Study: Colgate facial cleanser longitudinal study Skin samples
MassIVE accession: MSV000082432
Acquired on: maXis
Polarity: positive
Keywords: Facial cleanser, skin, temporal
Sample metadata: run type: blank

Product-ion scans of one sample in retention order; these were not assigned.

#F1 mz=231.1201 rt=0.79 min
99.002: 27
113.074: 13
113.085: 12
125.057: 100
148.009: 13
154.908: 11
170.084: 13
172.017: 14
172.974: 17
180.907: 14
190.988: 11
193.075: 11
197.015: 14
201.070: 51
202.067: 11
214.090: 15
220.985: 12
231.123: 43

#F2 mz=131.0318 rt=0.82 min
86.095: 7
99.004: 14
113.094: 4
114.056: 5
116.055: 7
131.033: 100

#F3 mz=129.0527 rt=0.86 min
83.047: 12
102.052: 14
111.085: 14
129.053: 100

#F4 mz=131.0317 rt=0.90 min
80.021: 16
84.013: 6
86.076: 8
115.074: 11
131.031: 100

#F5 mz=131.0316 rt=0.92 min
83.063: 9
95.090: 11
96.090: 10
113.084: 8
113.096: 8
114.090: 8
115.078: 9
131.034: 100

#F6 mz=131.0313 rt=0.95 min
86.095: 17
131.032: 100

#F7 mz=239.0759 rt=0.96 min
95.087: 9
123.078: 8
131.032: 100
137.094: 9
139.040: 35
145.086: 11
180.111: 18
185.043: 11
193.009: 17
195.008: 9
197.048: 15
199.994: 11
205.152: 7
210.995: 15
221.110: 9
222.957: 12
223.135: 16
237.217: 13

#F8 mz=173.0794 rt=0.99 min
85.063: 14
87.045: 19
90.950: 10
111.119: 27
121.101: 17
131.119: 4
132.101: 24
134.007: 4
144.100: 16
150.022: 15
155.034: 20
155.109: 16
157.042: 22
157.121: 12
173.078: 100

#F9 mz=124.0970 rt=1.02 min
107.073: 100

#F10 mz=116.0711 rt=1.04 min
99.085: 21
116.073: 100

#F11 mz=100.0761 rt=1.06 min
79.056: 11
100.075: 100

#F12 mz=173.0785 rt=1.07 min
99.064: 17
131.033: 24
131.947: 20
149.012: 10
151.030: 10
156.037: 14
157.051: 20
173.080: 100
